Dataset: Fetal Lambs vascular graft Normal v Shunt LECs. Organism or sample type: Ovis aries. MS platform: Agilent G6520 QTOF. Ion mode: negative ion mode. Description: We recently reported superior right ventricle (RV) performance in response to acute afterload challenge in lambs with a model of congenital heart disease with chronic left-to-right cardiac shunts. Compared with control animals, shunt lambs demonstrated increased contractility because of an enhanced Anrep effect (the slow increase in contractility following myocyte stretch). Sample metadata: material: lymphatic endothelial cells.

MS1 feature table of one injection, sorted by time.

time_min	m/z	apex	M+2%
2.89	483.298	1.6e3	-
2.89	424.226	1.6e3	-
2.89	513.306	1.4e3	-
2.91	381.232	4.1e3	-
2.91	425.255	3.0e3	-
2.91	527.301	2.4e3	-
2.91	759.519	1.8e3	-
2.92	528.308	5.0e3	16
2.92	761.534	4.8e3	-
2.92	745.503	3.7e3	-
2.92	463.295	2.2e3	-
2.92	469.283	1.5e3	-
2.92	283.027	1.4e3	-
2.94	436.282	4.0e3	-
2.94	323.190	3.7e3	-
2.94	285.121	3.3e3	-
2.94	411.241	1.9e3	-
2.96	462.298	5.5e3	-
2.96	353.203	4.2e3	-
2.96	479.296	4.1e3	-
2.96	493.321	4.0e3	-
2.96	367.211	3.0e3	-
2.96	397.225	2.7e3	-
2.96	304.988	1.6e3	-
2.96	441.246	1.4e3	-
2.97	271.108	3.8e3	-
2.97	395.386	2.0e3	-
2.97	472.198	1.7e3	-
2.97	453.392	1.6e3	-
2.97	131.035	1.4e3	-
2.99	439.378	2.5e3	-
2.99	193.029	2.1e3	-
2.99	452.277	2.1e3	-
2.99	230.986	1.5e3	-
3.01	479.301	4.5e3	-
3.01	425.362	3.8e3	-
3.01	495.333	3.5e3	-
3.01	393.372	3.1e3	-
3.01	353.339	2.4e3	-
3.01	370.127	2.0e3	-
3.01	252.902	1.5e3	-
3.02	256.135	4.7e3	-
3.02	344.146	1.4e3	-
3.04	397.330	4.4e3	-
3.04	481.310	3.1e3	-
3.04	411.346	3.0e3	-
3.04	146.082	2.8e3	-
3.04	391.355	2.0e3	-
3.04	363.322	1.9e3	-
3.04	381.367	1.8e3	-
3.04	339.113	1.5e3	-
3.06	251.132	3.8e3	-
3.06	383.316	3.6e3	60
3.06	183.011	2.7e3	-
3.06	342.157	2.5e3	-
3.06	374.176	2.5e3	-
3.06	275.169	1.9e3	-
3.06	527.393	1.5e3	-
3.06	283.030	1.4e3	-
3.07	207.066	4.3e3	-
3.07	237.116	3.9e3	-
3.07	361.308	2.9e3	-
3.07	363.327	2.1e3	-
3.07	483.312	1.4e3	-
3.09	499.363	4.2e3	-
3.09	437.259	3.8e3	-
3.09	369.300	3.5e3	-
3.09	481.301	2.6e3	-
3.09	299.148	2.3e3	-
3.09	389.338	1.8e3	-
3.09	356.267	1.6e3	-
3.09	304.985	1.6e3	-
3.11	357.277	5.1e3	-
3.11	355.281	2.9e3	-
3.12	333.277	5.2e3	-
3.12	313.238	2.9e3	-
3.12	439.270	2.2e3	-
3.14	335.295	1.8e3	-
3.14	405.318	1.6e3	-
3.14	471.328	1.5e3	-
3.16	911.564	5.0e3	-
3.16	215.033	4.4e3	-
3.16	379.249	2.7e3	-
3.16	422.325	2.1e3	-
3.16	121.043	1.9e3	-
3.16	907.531	1.7e3	-
3.16	910.552	1.7e3	-
3.17	295.258	3.9e3	-
3.17	210.085	3.4e3	-
3.17	211.084	2.2e3	-
3.17	913.576	2.1e3	-
3.17	217.979	2.1e3	-
3.17	192.881	1.5e3	-
3.19	295.262	4.9e3	-
3.19	171.101	1.5e3	-
3.21	909.548	3.2e3	-
3.21	195.072	3.0e3	-
3.21	463.323	2.6e3	-
3.21	138.020	2.4e3	-
3.21	1024.610	1.7e3	-
